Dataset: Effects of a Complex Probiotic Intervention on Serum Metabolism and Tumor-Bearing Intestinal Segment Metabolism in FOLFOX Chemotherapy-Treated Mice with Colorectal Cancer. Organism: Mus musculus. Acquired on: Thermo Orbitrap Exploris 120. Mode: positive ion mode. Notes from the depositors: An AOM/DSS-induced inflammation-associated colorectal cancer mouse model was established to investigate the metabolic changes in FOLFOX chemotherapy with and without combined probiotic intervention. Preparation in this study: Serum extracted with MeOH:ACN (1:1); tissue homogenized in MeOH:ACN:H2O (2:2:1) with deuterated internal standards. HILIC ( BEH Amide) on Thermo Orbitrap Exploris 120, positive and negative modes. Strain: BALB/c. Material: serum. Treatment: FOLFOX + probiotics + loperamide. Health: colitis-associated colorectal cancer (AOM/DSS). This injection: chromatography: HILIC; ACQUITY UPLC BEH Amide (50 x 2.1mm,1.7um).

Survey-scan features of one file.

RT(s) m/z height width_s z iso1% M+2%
173 594.041 1.4e5 4 - - -
173 1012.116 1.3e5 3 - - -
173 895.583 1.3e5 3 - - -
173 1085.611 1.2e5 3 - - -
173 112.050 1.1e5 14 - - -
173 709.061 9.7e4 3 - - -
174 157.097 1.2e6 3 - - -
174 168.044 1.1e6 3 - - -
174 89.035 1.1e6 14 - - -
174 227.102 5.8e5 4 - - -
174 190.082 5.4e5 3 - - -
174 143.118 4.6e5 3 - - -
174 274.165 4.2e5 3 - - -
174 176.164 2.0e5 3 - - -
174 583.048 1.9e5 5 - - -
174 145.097 1.5e5 5 - - -
174 136.062 1.3e5 17 - - -
174 352.129 1.2e5 3 - - -
174 309.166 9.7e4 9 - - -
174 177.087 9.1e4 5 - - -
174 171.076 3.3e6 4 1 9 -
174 147.113 2.5e6 4 - - -
174 180.087 4.4e5 6 - - -
174 133.097 4.1e5 10 - - -
174 425.251 3.9e5 3 - - -
174 101.071 3.7e5 10 - - -
174 168.077 3.6e5 10 - - -
174 249.085 3.3e5 5 - - -
174 279.134 2.8e5 6 - - -
174 88.039 2.7e5 4 - - -
174 162.076 2.7e5 10 - - -
174 160.097 2.7e5 8 - - -
174 574.559 2.4e5 5 - - -
174 249.098 2.2e5 6 - - -
174 99.092 2.1e5 17 - - -
174 130.050 1.9e5 9 - - -
174 575.557 1.8e5 5 - - -
174 236.103 1.7e5 7 - - -
174 85.028 1.0e5 3 - - -
175 413.998 2.1e6 3 1 10 13
175 388.034 1.9e6 3 2 28 -
175 396.023 1.8e6 3 - - -
175 395.526 1.2e6 3 - - -
175 106.086 1.1e6 3 - - -
175 383.116 8.6e5 3 - - -
175 469.047 8.2e5 3 - - -
175 270.010 7.1e5 3 - - -
175 582.547 6.9e5 5 - - -
175 160.037 6.4e5 2 - - -
175 398.020 5.8e5 3 - - -
175 276.101 5.6e5 3 - - -
175 250.080 5.1e5 4 - - -
175 457.532 5.0e5 3 2 31 -
175 328.055 4.2e5 4 - - -
175 664.031 4.0e5 6 1 37 -
175 396.524 4.0e5 3 - - -
175 520.039 3.9e5 5 1 48 -
175 397.021 3.8e5 2 - - -
175 198.097 3.6e5 10 - - -
175 266.054 3.6e5 6 - - -
175 524.095 3.2e5 3 - - -
175 288.983 3.1e5 7 - - -
175 332.517 3.0e5 3 - - -
175 914.061 2.6e5 5 - - -
175 453.069 2.2e5 6 - - -
175 458.530 2.0e5 5 - - -
175 244.079 1.9e5 3 - - -
175 176.011 1.9e5 3 - - -
175 791.044 1.5e5 5 - - -
175 726.540 1.3e5 3 - - -
175 288.144 1.2e5 7 - - -
175 265.058 1.1e5 11 - - -
175 280.103 1.1e5 7 - - -
175 386.146 1.1e5 3 - - -
175 264.061 1.1e5 3 - - -
175 126.066 9.3e4 5 - - -
175 336.155 7.9e4 4 - - -
176 390.105 1.1e6 4 - - -
176 344.032 1.1e6 3 - - -
176 263.074 8.9e5 4 1 8 -
176 279.039 7.9e5 5 - - -
176 302.085 5.4e5 5 1 17 -
176 286.090 2.9e5 5 - - -
176 204.086 2.3e5 3 - - -
176 307.026 1.9e5 4 - - -
176 279.048 1.9e5 5 - - -
176 282.013 1.8e5 3 - - -
176 531.028 1.7e5 3 - - -
176 288.087 1.4e5 4 - - -
176 459.102 1.3e5 3 - - -
176 140.068 1.2e5 3 - - -
176 202.108 9.9e4 3 - - -
176 202.069 9.5e4 3 - - -
176 158.996 9.3e4 6 - - -
176 323.000 9.1e4 3 - - -
176 457.161 7.6e4 3 - - -
176 243.095 2.1e6 3 - - -
176 148.097 1.6e6 4 - - -
176 406.079 1.1e6 5 - - -
176 120.048 7.7e5 12 - - -
176 359.124 4.9e5 5 - - -
176 153.088 4.3e5 7 - - -
176 259.069 3.8e5 2 - - -
176 74.024 2.5e5 3 - - -
176 363.090 1.9e5 4 - - -
176 595.125 1.9e5 3 - - -
176 180.049 1.8e5 4 - - -
176 386.124 1.7e5 4 - - -
176 105.068 1.6e5 3 - - -
176 420.016 1.2e5 3 - - -
176 330.098 9.5e4 4 - - -
176 197.053 9.1e4 3 - - -
176 266.173 8.5e4 4 - - -
176 292.127 8.4e4 4 - - -
176 289.071 7.5e4 3 - - -
176 86.060 6.4e4 5 - - -
177 127.098 1.6e6 17 1 5 -
177 130.097 1.1e6 17 - - -
177 241.093 4.9e5 5 - - -
177 245.100 3.5e5 3 - - -
177 453.285 3.4e5 3 - - -
177 189.160 2.3e5 17 - - -
177 157.083 2.1e5 16 - - -
177 169.986 1.8e5 4 - - -
177 349.073 1.6e5 3 - - -
177 260.149 1.2e5 6 - - -
177 365.047 1.2e5 3 - - -
177 305.084 1.0e5 3 - - -
177 145.108 9.5e4 6 - - -
177 198.124 9.1e4 6 - - -
177 216.134 6.9e4 6 - - -
178 119.090 3.1e6 3 1 2 -
178 262.165 8.4e5 4 1 13 -
178 318.059 4.3e5 5 1 16 -
178 241.080 3.2e5 2 - - -
178 200.023 2.9e5 7 - - -
178 184.090 2.7e5 5 1 23 -
178 145.134 2.3e5 3 - - -
178 302.063 1.4e5 5 - - -
178 379.064 1.3e5 4 - - -
178 225.207 9.4e4 5 - - -
178 261.074 8.8e4 3 - - -
178 158.972 8.7e4 7 - - -
178 116.082 8.3e4 5 - - -
178 139.123 6.1e4 3 - - -
178 402.285 3.7e5 3 - - -
178 162.112 3.6e5 3 - - -
178 277.089 3.2e5 2 - - -
178 216.054 3.0e5 3 - - -
178 196.023 2.5e5 5 - - -
178 112.087 2.4e5 18 - - -
178 232.154 2.0e5 3 - - -
178 144.066 1.9e5 18 - - -
178 185.960 1.8e5 4 - - -
178 144.138 1.8e5 28 - - -
178 200.077 1.5e5 3 - - -
178 146.081 1.4e5 6 - - -
178 234.027 1.4e5 3 - - -
178 356.147 1.3e5 3 - - -
178 314.138 1.3e5 3 - - -
178 142.086 1.1e5 5 - - -
178 309.138 1.1e5 4 - - -
178 180.978 1.0e5 3 - - -
178 141.005 9.5e4 5 - - -
178 228.196 9.2e4 3 - - -
178 239.114 8.9e4 3 - - -
178 321.058 8.7e4 3 - - -
178 205.086 7.9e4 5 - - -
178 184.003 7.6e4 3 - - -
178 184.045 7.2e4 6 - - -
178 157.975 6.9e4 4 - - -
178 408.179 6.3e4 3 - - -
178 175.985 6.0e4 3 - - -
178 183.113 5.8e4 4 - - -
178 133.079 5.8e4 5 - - -
179 293.063 1.2e6 3 - - -
179 375.098 7.4e5 3 1 15 -
179 144.102 5.5e5 3 - - -
179 446.135 4.3e5 3 - - -
179 262.038 3.3e5 3 - - -
179 274.274 2.9e5 19 1 16 -
179 402.098 2.9e5 4 - - -
179 380.256 2.1e5 5 - - -
179 304.061 1.7e5 5 - - -
179 116.986 1.2e5 5 - - -
179 197.140 1.1e5 5 - - -
179 228.098 1.0e5 5 - - -
179 331.061 9.3e4 3 - - -
179 166.051 8.5e4 4 - - -
179 199.180 7.9e4 6 - - -
179 614.484 7.3e4 3 - - -
179 280.162 6.9e4 5 - - -
180 241.154 2.5e6 3 - - -
180 318.191 2.0e6 2 1 15 -
180 276.180 1.2e6 2 - - -
180 182.081 8.8e5 3 - - -
180 382.272 1.1e5 16 - - -
180 121.105 1.1e5 3 - - -
180 281.090 1.1e5 4 - - -
180 610.184 9.8e4 21 - - -
